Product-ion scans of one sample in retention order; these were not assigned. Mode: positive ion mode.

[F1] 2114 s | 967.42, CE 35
|ProductMz|Int.|
|:---|:---|
|487.20|1000|
|570.03|427|

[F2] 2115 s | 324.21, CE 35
|ProductMz|Int.|
|:---|:---|
|268.23|1000|

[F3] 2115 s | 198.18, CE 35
|ProductMz|Int.|
|:---|:---|
|82.92|1000|
|96.98|510|
|180.15|357|
|107.00|329|
|92.97|326|
|114.09|314|
|121.08|312|
|81.03|267|
|100.02|219|
|110.86|198|
|128.28|191|
|108.90|165|
|94.97|149|
|156.97|148|
|163.11|148|
|156.22|144|
|126.91|140|
|125.06|137|
|79.00|129|
|85.16|122|
|71.81|118|
|96.33|109|
|110.05|98|
|85.94|97|
|126.01|87|
|68.69|87|
|198.04|70|
|84.05|48|

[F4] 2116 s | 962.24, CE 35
|ProductMz|Int.|
|:---|:---|
|484.98|1000|
|859.84|664|
|789.78|647|

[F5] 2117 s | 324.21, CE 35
|ProductMz|Int.|
|:---|:---|
|268.18|1000|
|212.11|47|

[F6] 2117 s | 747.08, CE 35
|ProductMz|Int.|
|:---|:---|
|737.50|1000|
|705.62|662|
|502.11|644|
|492.74|538|
|482.48|317|
|495.21|291|

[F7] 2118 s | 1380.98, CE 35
|ProductMz|Int.|
|:---|:---|
|777.61|1000|
|545.35|710|
|702.40|238|

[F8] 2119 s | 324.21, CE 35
|ProductMz|Int.|
|:---|:---|
|268.23|1000|

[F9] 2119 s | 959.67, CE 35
|ProductMz|Int.|
|:---|:---|
|799.66|1000|

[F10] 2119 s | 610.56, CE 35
|ProductMz|Int.|
|:---|:---|
|584.90|1000|
|610.83|759|
|373.42|394|
|276.09|326|
|221.09|319|
|342.22|199|
|352.03|130|

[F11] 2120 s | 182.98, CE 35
|ProductMz|Int.|
|:---|:---|
|141.93|1000|
|165.08|56|
|104.79|46|

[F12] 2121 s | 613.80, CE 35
|ProductMz|Int.|
|:---|:---|
|469.05|1000|
|595.82|864|
|577.96|622|
|592.63|407|
|594.95|372|
|411.36|371|
|515.67|350|
|362.97|342|
|585.63|299|
|572.87|260|
|570.71|224|
|415.36|171|

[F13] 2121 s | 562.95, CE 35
|ProductMz|Int.|
|:---|:---|
|545.20|1000|
|548.71|457|
|542.07|444|
|498.14|361|
|470.52|323|
|387.15|303|
|499.18|272|
|324.39|229|
|517.22|221|
|394.36|210|
|511.04|197|
|516.43|153|
|472.22|149|
|439.17|129|
|372.30|122|
|450.96|121|
|563.00|115|

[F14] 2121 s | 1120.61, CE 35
|ProductMz|Int.|
|:---|:---|
|465.21|1000|
|1101.57|359|
|574.98|180|

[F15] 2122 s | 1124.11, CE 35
|ProductMz|Int.|
|:---|:---|
|573.15|1000|
|1087.61|780|
|1077.52|418|
|1123.89|364|
|992.06|233|
|640.80|190|

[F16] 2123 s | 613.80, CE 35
|ProductMz|Int.|
|:---|:---|
|595.26|1000|
|559.86|777|
|596.21|619|
|577.35|506|
|478.14|453|
|397.16|417|
|579.20|242|
|483.37|240|
|525.78|199|
|374.26|193|
|613.75|128|
|589.07|124|

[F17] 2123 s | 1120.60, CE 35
|ProductMz|Int.|
|:---|:---|
|857.96|1000|
|1100.05|806|
|888.04|686|
|827.63|618|
|953.62|579|
|1120.40|283|
|414.98|213|
|762.63|168|

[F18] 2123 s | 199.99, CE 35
|ProductMz|Int.|
|:---|:---|
|158.89|1000|
|149.72|394|
|181.84|137|
|98.01|99|
|122.26|73|
|155.26|67|

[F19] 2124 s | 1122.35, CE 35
|ProductMz|Int.|
|:---|:---|
|990.11|1000|
|1122.16|755|
|778.01|351|
|877.92|281|
|889.78|141|
|789.91|89|
|969.94|77|
|658.23|77|
|879.22|75|
|858.18|71|
|766.98|54|
|891.13|49|

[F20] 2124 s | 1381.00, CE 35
|ProductMz|Int.|
|:---|:---|
|1233.56|1000|
|621.50|329|
|518.34|191|

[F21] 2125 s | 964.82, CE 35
|ProductMz|Int.|
|:---|:---|
|945.27|1000|
|946.88|448|

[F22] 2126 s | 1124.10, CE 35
|ProductMz|Int.|
|:---|:---|
|864.96|1000|
|1069.47|621|
|412.18|416|
|590.13|339|
|991.76|312|

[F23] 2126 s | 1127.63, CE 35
|ProductMz|Int.|
|:---|:---|
|473.67|1000|
|500.44|348|

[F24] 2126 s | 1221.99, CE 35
|ProductMz|Int.|
|:---|:---|
|1090.07|1000|
|989.98|999|
|1222.15|742|
|1091.06|402|
|877.98|365|
|890.22|337|
|977.97|333|
|655.30|288|
|1070.87|191|
|891.05|172|
|777.98|161|
|971.10|142|
|666.22|139|
|746.33|99|
|899.13|92|
|758.07|74|
|979.30|70|
|653.55|57|

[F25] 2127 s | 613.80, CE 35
|ProductMz|Int.|
|:---|:---|
|483.90|1000|
|184.81|668|
|596.32|293|
|513.04|221|
|595.09|169|

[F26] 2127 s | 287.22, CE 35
|ProductMz|Int.|
|:---|:---|
|269.22|1000|
|245.61|579|
|225.04|370|
|241.10|357|
|199.25|352|
|185.16|181|
|231.20|169|
|215.11|151|
|159.00|144|
|251.93|142|
|210.96|141|
|124.99|141|
|123.11|118|
|242.13|118|
|271.09|96|
|201.08|92|
|148.90|71|
|222.91|49|
|187.19|44|
|155.03|44|

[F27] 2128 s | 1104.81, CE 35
|ProductMz|Int.|
|:---|:---|
|351.19|1000|
|633.70|916|
|1002.00|833|

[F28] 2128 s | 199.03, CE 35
|ProductMz|Int.|
|:---|:---|
|157.89|1000|
|106.86|387|
|180.94|379|
|156.19|321|
|110.74|116|
|70.99|114|
|99.98|98|
|108.11|92|
|97.08|88|
|121.16|79|
|97.92|73|
|91.04|71|
|95.02|66|
|81.95|58|
|101.15|57|
|163.12|56|
|82.89|54|
|81.07|50|

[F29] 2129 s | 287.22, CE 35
|ProductMz|Int.|
|:---|:---|
|269.14|1000|
|246.12|464|
|161.02|357|
|199.04|335|
|224.91|151|
|166.84|136|
|251.53|121|
|140.87|102|
|259.28|92|

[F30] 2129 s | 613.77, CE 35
|ProductMz|Int.|
|:---|:---|
|599.85|1000|
|584.28|470|
|358.21|141|

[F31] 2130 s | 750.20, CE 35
|ProductMz|Int.|
|:---|:---|
|713.60|1000|
|341.62|383|

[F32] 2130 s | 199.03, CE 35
|ProductMz|Int.|
|:---|:---|
|157.90|1000|
|110.18|969|
|112.71|791|
|136.04|771|
|100.24|546|
|81.04|450|
|67.09|449|
|181.04|434|
|107.90|425|
|74.12|410|
|140.75|273|
|178.63|248|

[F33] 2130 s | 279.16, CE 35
|ProductMz|Int.|
|:---|:---|
|204.78|1000|
|149.08|274|
|166.89|101|
|261.12|94|
|233.01|61|
|238.28|53|
|237.28|50|
|251.45|49|

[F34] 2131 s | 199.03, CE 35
|ProductMz|Int.|
|:---|:---|
|157.94|1000|
|181.06|335|
|163.20|273|
|107.11|257|
|83.00|173|
|110.98|158|
|122.21|148|
|121.02|136|
|82.01|83|
|68.93|81|
|98.03|72|
|78.98|55|
|182.16|53|
|171.13|51|
|97.17|48|
|139.00|47|
|180.41|43|

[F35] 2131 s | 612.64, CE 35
|ProductMz|Int.|
|:---|:---|
|450.97|1000|
|465.84|848|
|241.65|259|

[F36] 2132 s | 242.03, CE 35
|ProductMz|Int.|
|:---|:---|
|200.84|1000|
|224.22|138|
|210.12|126|
|223.41|104|
|241.74|65|

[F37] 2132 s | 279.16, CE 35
|ProductMz|Int.|
|:---|:---|
|204.79|1000|
|261.24|205|
|237.93|148|
|167.00|115|
|234.93|86|
|247.32|43|

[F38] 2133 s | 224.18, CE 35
|ProductMz|Int.|
|:---|:---|
|182.89|1000|
|207.06|750|
|200.88|81|
|196.36|65|
|208.20|64|
|93.01|63|

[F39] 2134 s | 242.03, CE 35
|ProductMz|Int.|
|:---|:---|
|200.96|1000|
|224.19|164|
|134.78|40|

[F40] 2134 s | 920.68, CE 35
|ProductMz|Int.|
|:---|:---|
|882.97|1000|
|876.39|154|

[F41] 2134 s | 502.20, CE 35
|ProductMz|Int.|
|:---|:---|
|483.84|1000|
|480.56|793|
|232.40|561|
|421.99|395|
|466.48|386|

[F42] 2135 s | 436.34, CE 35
|ProductMz|Int.|
|:---|:---|
|391.12|1000|
|418.14|65|
|394.76|59|
|418.82|53|

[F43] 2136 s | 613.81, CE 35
|ProductMz|Int.|
|:---|:---|
|596.16|1000|
|533.11|162|

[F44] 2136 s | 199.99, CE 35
|ProductMz|Int.|
|:---|:---|
|158.96|1000|
|81.89|74|
|110.67|64|
|141.95|58|
|113.87|56|
|129.14|55|
|97.87|42|
|83.03|41|

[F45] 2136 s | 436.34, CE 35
|ProductMz|Int.|
|:---|:---|
|392.07|1000|
|257.37|179|

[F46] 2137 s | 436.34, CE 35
|ProductMz|Int.|
|:---|:---|
|391.02|1000|
|390.39|78|
|419.04|46|
|419.64|45|

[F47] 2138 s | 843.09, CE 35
|ProductMz|Int.|
|:---|:---|
|749.68|1000|
|761.91|257|
|747.79|198|
|825.47|187|
|718.42|49|

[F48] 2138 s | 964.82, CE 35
|ProductMz|Int.|
|:---|:---|
|877.77|1000|
|327.00|156|
|879.10|151|
|946.32|74|

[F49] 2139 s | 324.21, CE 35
|ProductMz|Int.|
|:---|:---|
|268.15|1000|

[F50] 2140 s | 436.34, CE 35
|ProductMz|Int.|
|:---|:---|
|391.04|1000|
|394.92|58|
|387.12|48|
|199.18|41|

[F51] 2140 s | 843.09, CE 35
|ProductMz|Int.|
|:---|:---|
|806.65|1000|
|824.77|646|
|764.54|254|

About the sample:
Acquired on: LTQ-FT (Thermo Fisher Scientific)
Sample: blank or medium control
Data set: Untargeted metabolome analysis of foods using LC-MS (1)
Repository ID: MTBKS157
